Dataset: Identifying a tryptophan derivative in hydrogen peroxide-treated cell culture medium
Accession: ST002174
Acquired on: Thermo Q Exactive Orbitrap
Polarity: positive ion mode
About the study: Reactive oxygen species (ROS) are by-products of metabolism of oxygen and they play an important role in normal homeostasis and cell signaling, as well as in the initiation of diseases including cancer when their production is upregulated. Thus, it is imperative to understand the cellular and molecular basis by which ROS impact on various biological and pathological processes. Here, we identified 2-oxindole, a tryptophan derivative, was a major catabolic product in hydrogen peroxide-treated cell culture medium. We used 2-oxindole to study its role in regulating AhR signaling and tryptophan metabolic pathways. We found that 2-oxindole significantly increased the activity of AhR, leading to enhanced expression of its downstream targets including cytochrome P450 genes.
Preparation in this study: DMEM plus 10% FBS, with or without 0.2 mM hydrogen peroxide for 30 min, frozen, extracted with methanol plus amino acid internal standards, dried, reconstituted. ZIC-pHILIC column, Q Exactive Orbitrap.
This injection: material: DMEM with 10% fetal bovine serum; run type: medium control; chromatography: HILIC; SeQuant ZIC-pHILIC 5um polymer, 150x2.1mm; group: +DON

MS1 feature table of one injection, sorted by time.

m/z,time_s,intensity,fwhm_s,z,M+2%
292.1745,205,4.3e4,8,-,-
218.0954,205,4.2e4,8,-,-
263.1481,205,4.2e4,15,-,-
209.1168,205,4.1e4,27,-,-
83.0475,205,3.7e4,35,-,-
288.1794,205,3.7e4,10,-,-
113.0599,205,3.7e4,10,-,-
139.1116,205,3.6e4,10,-,-
284.1460,205,3.5e4,9,-,-
210.1121,205,3.5e4,13,-,-
111.0444,205,3.4e4,13,-,-
313.1745,205,3.3e4,35,-,-
225.1227,205,3.1e4,15,-,-
151.0864,205,3.0e4,28,-,-
120.0809,205,2.9e4,8,-,-
279.1428,206,2.0e5,17,-,-
402.2110,206,1.7e5,6,-,-
261.1297,206,1.6e5,6,-,-
107.0495,206,1.3e5,11,-,-
166.0860,206,1.2e5,17,-,-
239.2134,206,1.1e5,9,-,-
342.2627,206,1.0e5,8,-,-
296.1694,206,9.6e4,17,-,-
192.1226,206,7.5e4,15,-,-
173.1282,206,7.2e4,12,-,-
222.1327,206,5.6e4,6,-,-
244.1649,206,5.5e4,10,-,-
183.1123,206,3.9e4,16,-,-
151.1226,206,3.8e4,8,-,-
220.0970,206,3.7e4,12,-,-
154.0859,206,3.6e4,43,-,-
261.1201,206,3.6e4,23,-,-
228.1010,206,3.6e4,21,-,-
205.1694,206,3.3e4,12,-,-
109.0651,206,3.0e4,10,-,-
187.0959,206,2.9e4,34,-,-
184.1329,208,5.4e4,23,-,-
228.1224,208,3.6e4,24,-,-
268.0562,208,2.5e4,6,-,-
250.0501,209,2.2e5,23,-,-
161.0740,209,5.3e4,20,-,-
354.1435,209,5.0e4,26,-,-
203.2224,209,4.9e4,11,-,-
212.0197,209,3.8e4,10,-,-
139.0864,209,3.0e4,22,-,-
166.0641,209,2.4e4,6,-,-
84.0813,209,2.4e4,33,-,-
232.1176,209,2.4e4,8,-,-
180.1126,209,2.2e4,13,-,-
214.1540,211,3.8e4,6,-,-
202.9209,211,2.8e4,22,-,-
123.0404,212,1.9e5,61,-,-
212.0383,212,1.0e5,23,-,-
186.1119,212,7.5e4,23,-,-
194.9734,212,6.5e4,16,-,-
285.1323,212,5.5e4,18,-,-
236.0723,212,5.2e4,21,-,-
160.1329,212,3.4e4,15,-,-
191.1385,212,3.2e4,21,-,-
133.0794,212,2.7e4,8,-,-
178.0858,212,2.4e4,25,-,-
300.9911,214,1.5e5,20,-,-
239.0300,214,8.9e4,18,-,-
307.1140,214,8.0e4,19,-,-
134.0632,214,6.5e4,13,-,-
195.2702,214,6.0e4,9,-,-
113.1075,214,4.9e4,43,-,-
224.1485,214,4.7e4,63,-,-
168.9457,214,4.2e4,34,-,-
322.9089,214,3.1e4,25,-,-
89.1078,214,2.9e4,30,-,-
120.0657,214,2.7e4,48,-,-
177.0543,214,2.6e4,8,-,-
122.0064,214,2.5e4,24,-,-
126.0914,214,2.5e4,39,-,-
146.1650,214,2.5e4,19,-,-
120.9723,214,2.4e4,21,-,-
302.9869,214,2.4e4,13,-,-
296.0504,214,2.2e4,35,-,-
173.0741,215,2.6e5,12,-,-
238.1640,215,7.5e4,22,-,-
166.0972,215,6.8e4,29,-,-
215.9775,215,6.0e4,12,-,-
174.0911,215,5.5e4,12,-,-
136.0755,215,4.9e4,15,-,-
331.9555,215,3.5e4,38,-,-
216.0795,215,3.4e4,15,-,-
198.1296,215,3.3e4,17,-,-
209.0679,215,3.2e4,21,-,-
216.1338,215,3.2e4,19,-,-
147.1125,215,3.1e4,23,-,-
166.9798,215,2.8e4,32,-,-
165.0674,215,2.2e4,14,-,-
143.0394,215,2.2e4,22,-,-
186.9434,215,2.1e4,33,-,-
263.0806,216,4.0e4,17,-,-
158.0809,216,3.4e4,29,-,-
354.4081,216,3.1e4,37,-,-
217.1039,217,1.8e5,20,-,-
330.9474,217,1.0e5,37,-,-
190.0495,217,7.7e4,21,-,-
152.1279,217,5.3e4,17,-,-
246.2419,217,4.9e4,26,-,-
256.0579,217,4.1e4,48,-,-
150.0547,217,3.5e4,9,-,-
138.0912,217,3.3e4,42,-,-
124.0757,217,3.0e4,34,-,-
171.0761,217,2.9e4,6,-,-
146.0599,217,2.6e4,10,-,-
165.0478,219,1.8e5,12,-,-
135.1014,219,7.6e4,18,-,-
207.1224,219,5.6e4,24,-,-
212.2036,219,5.1e4,13,-,-
137.9837,219,3.2e4,22,-,-
227.1747,219,2.7e4,25,-,-
138.1024,219,2.7e4,30,-,-
168.1015,219,2.4e4,22,-,-
215.0937,219,2.3e4,24,-,-
162.9288,219,2.1e4,21,-,-
195.1702,220,2.7e5,9,1,-
215.0696,220,1.8e5,15,1,-
298.3457,220,8.4e4,31,1,-
136.0214,220,5.7e4,19,-,-
332.9455,220,4.3e4,47,-,-
214.1540,220,3.9e4,15,-,-
225.0143,220,3.5e4,13,-,-
78.9562,220,3.0e4,191,-,-
184.1442,220,2.7e4,13,-,-
237.0942,220,2.4e4,44,-,-
196.1742,220,2.4e4,13,-,-
80.0500,220,2.2e4,26,-,-
213.0727,221,8.1e4,22,-,-
191.0910,221,7.2e4,24,-,-
195.0587,221,6.7e4,6,-,-
134.0712,221,4.1e4,19,-,-
258.9271,221,2.7e4,9,-,-
207.1583,221,2.2e4,142,-,-
258.0727,221,2.2e4,22,-,-
267.1441,223,1.2e5,29,-,-
256.9286,223,8.2e4,10,-,-
178.1070,223,3.3e4,19,-,-
255.9208,223,2.8e4,6,-,-
355.3013,224,4.0e4,34,-,-
162.0580,225,2.1e5,41,-,-
195.0737,225,2.0e5,10,-,-
236.0909,225,1.8e5,47,-,-
166.0651,225,1.3e5,38,-,-
111.0555,225,1.1e5,34,-,-
195.0586,225,1.1e5,12,-,-
208.1172,225,6.9e4,26,-,-
141.1020,225,3.0e4,19,-,-
212.0396,227,6.2e4,8,-,-
257.0985,227,4.6e4,27,-,-
171.0761,227,2.9e4,14,-,-
103.0869,228,2.3e5,9,1,-
137.0820,228,1.8e5,5,-,-
87.0558,228,1.7e5,5,-,-
85.0766,228,1.7e5,5,-,-
128.0818,228,1.6e5,5,-,-
117.0660,228,1.4e5,5,-,-
89.0714,228,1.2e5,5,-,-
154.0972,228,9.4e4,8,-,-
170.0920,228,8.6e4,17,-,-
75.0559,228,8.3e4,5,-,-
152.0817,228,7.7e4,8,-,-
203.2227,228,7.5e4,16,-,-
167.0922,228,6.7e4,7,-,-
114.0665,228,6.6e4,7,-,-
164.0927,228,5.2e4,11,-,-
156.0764,228,4.8e4,19,-,-
100.0397,228,4.7e4,22,-,-
165.0765,228,3.9e4,11,-,-
148.0866,228,3.3e4,20,-,-
74.0854,228,3.1e4,41,-,-
96.0560,228,2.1e4,30,-,-
195.0722,229,2.2e5,8,-,-
212.0378,229,7.1e4,8,-,-
129.0658,229,4.3e4,40,-,-
222.0519,230,2.0e5,13,-,-
235.1167,230,2.0e5,33,1,-
223.9490,230,1.9e5,38,-,-
252.1432,230,1.0e5,32,-,-
225.9472,230,7.0e4,40,-,-
189.1229,230,4.6e4,21,-,-
218.0803,230,2.8e4,59,-,-
228.1336,230,2.5e4,21,-,-
161.0786,230,2.5e4,12,-,-
195.1704,232,1.3e5,13,-,-
172.0964,232,4.5e4,41,-,-
270.3144,233,1.5e5,42,1,-
221.1689,233,7.6e4,43,-,-
137.0820,234,1.3e5,5,-,-
138.0660,234,9.5e4,17,-,-
87.0558,234,7.9e4,5,-,-
117.0661,234,6.9e4,5,-,-
163.0973,234,4.8e4,8,-,-
164.9811,234,4.7e4,41,-,-
143.0814,234,4.7e4,24,-,-
123.0666,234,4.2e4,5,-,-
153.0655,234,4.2e4,24,-,-
